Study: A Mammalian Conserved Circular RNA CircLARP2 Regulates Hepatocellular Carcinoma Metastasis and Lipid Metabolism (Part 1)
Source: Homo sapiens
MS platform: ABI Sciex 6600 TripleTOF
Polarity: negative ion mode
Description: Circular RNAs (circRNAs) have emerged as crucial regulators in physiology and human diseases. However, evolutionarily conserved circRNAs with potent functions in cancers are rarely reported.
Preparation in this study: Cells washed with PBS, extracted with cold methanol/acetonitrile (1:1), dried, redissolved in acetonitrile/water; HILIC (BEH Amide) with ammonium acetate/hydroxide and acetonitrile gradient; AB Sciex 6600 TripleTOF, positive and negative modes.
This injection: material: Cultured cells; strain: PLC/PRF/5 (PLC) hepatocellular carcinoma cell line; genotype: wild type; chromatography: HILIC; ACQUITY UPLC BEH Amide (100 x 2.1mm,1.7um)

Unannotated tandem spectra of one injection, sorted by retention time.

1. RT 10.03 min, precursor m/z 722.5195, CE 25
722.519 16
586.667 2
462.297 2
439.899 2
436.284 9
420.493 2
418.274 5
394.452 2
303.234 100
301.905 5
279.235 5
277.218 21
265.962 2
259.004 2
237.001 2
214.149 2
196.038 3
176.799 2

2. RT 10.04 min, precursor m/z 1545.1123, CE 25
773.534 39
772.529 54
513.905 4
463.304 10
462.300 28
444.290 10
328.238 31
327.234 100
284.248 15
283.244 42
229.045 4
140.012 4

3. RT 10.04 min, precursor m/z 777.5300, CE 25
717.526 17
491.335 13
490.333 10
473.323 3
472.323 3
467.297 10
466.296 8
465.320 6
464.317 5
330.253 41
329.250 43
328.238 50
327.234 54
304.237 73
303.234 100
301.949 3
286.263 3
284.247 24
283.244 27
282.254 4
281.250 4
270.253 37
269.250 62
260.247 5
259.245 7
256.238 8
255.233 12
254.221 18
253.218 27
230.200 4
229.197 5
224.070 4
196.038 6
168.043 6
140.012 8
78.958 8

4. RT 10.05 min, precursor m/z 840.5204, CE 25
780.560 35
772.532 23
494.332 8
462.301 16
444.291 4
327.234 40
305.244 2
304.236 4
303.234 100
301.950 3
283.244 18
281.250 2
269.249 37
259.244 5
229.197 3
224.070 3
168.043 4
78.958 2

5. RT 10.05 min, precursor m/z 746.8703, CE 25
437.290 5
436.285 35
418.275 11
328.237 15
327.234 100
284.246 6
283.244 50
239.240 2
229.197 9
196.039 4
140.011 5
78.958 3

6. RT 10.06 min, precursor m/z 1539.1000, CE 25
773.537 11
772.532 9
747.521 41
746.518 31
465.031 6
436.286 18
328.239 33
327.234 100
303.231 7
301.946 12
291.607 7
284.247 15
283.244 46
281.250 8
244.780 5
173.245 5
170.109 6
155.002 7
137.686 6
79.638 8
78.958 10

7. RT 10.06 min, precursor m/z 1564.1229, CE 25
772.534 65
757.561 11
746.518 20
731.546 7
730.551 6
462.301 19
444.289 7
436.287 8
327.234 100
301.953 8
283.245 38
281.249 17
270.770 6
268.237 12
267.233 23
255.235 5
252.927 6
247.578 5
229.196 6
156.113 5
117.668 5
112.297 5
111.962 5
107.941 5
78.958 6

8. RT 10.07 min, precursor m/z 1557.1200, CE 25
943.789 8
773.534 25
772.533 28
747.523 13
746.514 25
711.173 8
462.305 17
436.281 8
342.721 7
328.238 29
327.234 100
303.235 10
284.398 6
284.247 10
283.244 34
281.250 8
245.072 7
229.196 9
190.358 7
109.105 6

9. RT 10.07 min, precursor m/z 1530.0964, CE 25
867.433 7
772.530 21
746.517 57
692.955 7
462.302 8
436.286 20
434.634 7
406.245 7
375.017 7
331.100 7
327.234 100
303.235 10
283.243 36
89.006 6
78.958 9

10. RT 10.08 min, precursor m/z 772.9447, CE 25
463.304 6
462.301 33
444.290 10
328.238 16
327.234 100
284.247 7
283.244 49
249.187 2
229.197 8
196.038 6
177.166 2
140.011 6
78.958 4

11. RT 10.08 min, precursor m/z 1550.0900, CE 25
969.709 18
776.543 26
740.526 41
504.906 17
327.235 66
283.244 25
281.250 69
279.234 100
269.250 24
166.650 16
113.980 16

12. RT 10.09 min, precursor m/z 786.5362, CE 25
786.542 2
726.547 44
699.502 3
490.333 7
472.324 2
464.314 3
417.241 2
327.234 5
283.266 3
281.250 14
279.234 45
253.218 100
152.995 3
78.958 2

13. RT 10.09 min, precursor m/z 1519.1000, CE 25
1254.781 4
773.538 16
772.528 22
747.517 26
746.519 30
463.298 4
462.303 10
437.288 7
436.284 16
328.238 37
327.235 100
284.248 12
283.244 40
238.302 3
229.197 6
140.011 7
121.860 3
105.861 3

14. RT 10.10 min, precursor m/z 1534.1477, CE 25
1174.237 5
762.571 5
757.557 7
756.557 87
702.547 79
640.247 4
598.905 4
466.330 6
286.855 4
281.249 90
279.234 11
278.295 4
268.238 7
267.234 62
254.221 9
253.218 100
227.203 6
132.952 4
106.291 4
99.690 4
86.818 4

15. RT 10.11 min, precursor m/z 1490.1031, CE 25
774.541 4
773.531 8
772.533 70
747.518 3
746.520 4
462.301 25
444.291 6
436.284 3
328.236 6
327.234 100
305.369 2
303.234 4
284.247 2
283.244 41
281.249 3
280.238 2
279.233 5
253.215 2
249.188 2
229.197 6
196.038 3
140.012 3
78.958 5

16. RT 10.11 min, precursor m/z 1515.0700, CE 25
773.542 37
772.532 30
747.516 19
746.519 13
741.531 15
740.526 13
723.349 7
463.312 8
462.302 16
436.287 9
419.163 6
349.342 7
328.238 32
327.276 10
327.234 100
288.157 6
284.247 13
283.244 39
282.252 11
281.250 28
280.238 23
279.233 63
264.407 6
128.607 6
124.864 5
119.526 7
112.305 6

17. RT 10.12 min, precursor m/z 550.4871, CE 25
531.309 98
433.280 88
376.357 100
332.303 97
301.902 83
215.819 78

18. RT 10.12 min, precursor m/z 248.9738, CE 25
248.974 100

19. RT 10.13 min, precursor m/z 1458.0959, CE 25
806.709 3
740.527 43
714.519 3
478.292 5
281.249 55
280.237 6
279.234 100
253.217 3
140.011 3

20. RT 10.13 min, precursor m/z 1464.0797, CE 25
746.517 73
722.524 9
584.577 10
436.282 36
418.276 8
327.235 100
303.235 30
291.096 10
290.089 67
283.244 40
281.250 9
279.233 9
253.217 12
229.197 8
202.967 7
202.073 7
145.053 7
143.035 8
108.943 8
87.008 42

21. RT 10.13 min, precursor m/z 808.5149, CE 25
784.032 4
755.951 5
740.531 36
702.547 7
563.292 5
281.250 75
279.234 100
270.179 4
267.236 6
253.218 19
217.092 4
128.132 4

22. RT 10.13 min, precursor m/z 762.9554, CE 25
703.549 11
702.547 30
466.331 7
448.323 3
254.222 12
253.218 100

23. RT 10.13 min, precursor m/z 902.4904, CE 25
579.300 18
546.251 39
457.192 30
418.247 21
417.244 28
402.304 14
322.285 45
321.280 50
282.253 42
281.249 78
242.015 16
241.013 100
223.001 31
152.995 29
149.976 15
108.032 14
78.958 24

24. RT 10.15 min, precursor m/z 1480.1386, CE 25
764.527 9
762.541 7
702.547 90
543.033 4
466.333 8
397.454 5
330.341 4
303.233 6
301.947 12
301.219 14
283.266 6
253.218 100

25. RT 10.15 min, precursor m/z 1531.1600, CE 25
1160.960 9
1130.126 9
753.574 34
752.557 35
703.553 28
702.548 46
569.606 8
466.332 11
348.988 9
327.236 13
304.238 16
303.234 76
301.218 11
283.266 9
279.234 26
268.753 9
267.351 8
254.221 19
253.290 8
253.218 100
248.934 7
217.879 10
194.737 7
187.537 9
76.597 7

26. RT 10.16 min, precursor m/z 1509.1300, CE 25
845.012 9
765.532 25
764.519 17
741.523 16
740.530 15
731.546 16
730.563 15
703.549 15
702.545 26
610.166 9
429.545 9
336.711 9
303.231 17
302.221 13
301.902 13
301.217 37
283.266 17
282.254 10
281.249 47
280.238 26
279.234 100
267.234 26
260.434 8
255.233 19
254.222 23
253.218 49
249.163 8
214.762 8
200.288 8
199.217 8
159.113 8
135.434 8
105.466 9

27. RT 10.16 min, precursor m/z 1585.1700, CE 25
1408.602 18
1408.179 18
999.695 19
778.574 23
757.561 34
756.553 22
753.574 45
752.566 49
676.396 19
397.486 18
339.789 17
303.233 100
281.250 46
279.235 30
276.212 16
267.234 50
114.223 15
105.616 21

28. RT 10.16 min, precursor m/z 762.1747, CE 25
702.547 38
466.333 8
448.324 2
253.218 100

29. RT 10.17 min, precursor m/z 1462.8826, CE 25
1462.866 41
551.957 10
312.784 11
290.089 100
228.025 10
184.211 9
138.056 12
101.024 13
100.040 14
89.023 9
87.008 63

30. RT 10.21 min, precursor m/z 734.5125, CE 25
734.516 35
674.518 16
601.736 4
450.305 20
432.290 6
422.268 6
329.250 44
318.901 4
315.234 10
303.234 6
301.219 100
285.261 9
257.227 19
255.234 12
227.202 49
140.012 4
136.950 4
110.843 5

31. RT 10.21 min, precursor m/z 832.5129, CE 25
764.526 68
534.114 8
480.313 10
329.250 25
303.236 8
301.218 100
283.266 54
281.247 9
257.229 18
255.233 10
143.972 7
140.012 10
136.052 8
134.894 7
112.985 16

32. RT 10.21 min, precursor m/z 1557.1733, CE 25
800.202 14
779.584 34
778.580 45
753.584 12
752.558 13
728.562 16
703.553 38
702.544 30
492.043 14
466.333 13
329.252 34
327.234 19
304.235 23
303.234 64
301.949 24
279.234 16
253.218 100
179.606 12
136.023 11
102.495 10
79.132 12

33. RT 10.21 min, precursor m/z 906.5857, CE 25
846.596 6
592.616 5
558.795 5
498.594 5
202.185 5
130.970 5
112.985 100
81.115 5

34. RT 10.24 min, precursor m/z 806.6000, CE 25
806.591 6
746.571 17
695.901 2
496.086 2
474.338 3
331.258 6
330.254 12
329.249 11
328.828 2
303.235 6
282.253 4
281.251 8
271.229 100
269.248 3
267.234 3
256.239 4
255.234 6
225.224 3
136.074 2
110.061 2

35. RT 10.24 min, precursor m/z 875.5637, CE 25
875.569 100
815.587 10
581.310 11
567.293 5
429.240 4
419.261 11
405.241 5
398.713 4
328.238 7
327.235 11
307.266 7
297.040 6
293.249 36
283.267 25
269.249 8
248.123 3
241.012 35
223.002 9
209.017 4
152.995 14
90.050 3
78.958 4

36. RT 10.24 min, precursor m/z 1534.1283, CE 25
1191.930 17
756.556 29
740.527 39
730.529 18
702.551 27
436.883 14
314.282 14
305.249 34
303.234 28
302.455 14
301.951 27
301.218 14
281.251 100
279.234 81
269.250 18
267.232 26
255.233 24
253.217 56
212.092 17
130.645 14
106.224 17

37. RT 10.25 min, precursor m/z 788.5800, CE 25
728.562 42
492.349 7
474.337 3
327.234 3
281.249 6
280.238 4
279.234 8
255.234 5
253.218 100

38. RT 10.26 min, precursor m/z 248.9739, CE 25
248.974 100
164.902 1
142.992 1
105.056 1
80.041 1

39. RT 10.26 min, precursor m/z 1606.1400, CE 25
1306.760 9
888.574 100
887.570 84
778.585 12
581.309 9
577.009 10
419.257 13
327.236 15
306.254 10
305.250 23
284.269 9
283.266 22
241.013 31
172.527 8
152.996 9
78.958 12

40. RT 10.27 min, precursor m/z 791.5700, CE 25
731.550 83
730.545 5
723.519 29
480.308 5
479.300 5
437.289 9
436.287 6
330.254 50
329.250 53
310.286 7
309.281 5
308.271 5
307.267 9
304.237 57
303.234 68
302.222 8
301.217 15
286.264 10
285.261 14
282.253 53
281.249 71
269.251 6
268.237 69
267.266 5
267.234 100
259.244 6
256.237 28
255.233 42
254.221 26
253.218 36
242.222 9
241.219 19
196.037 5
168.043 5
140.012 12
78.958 6
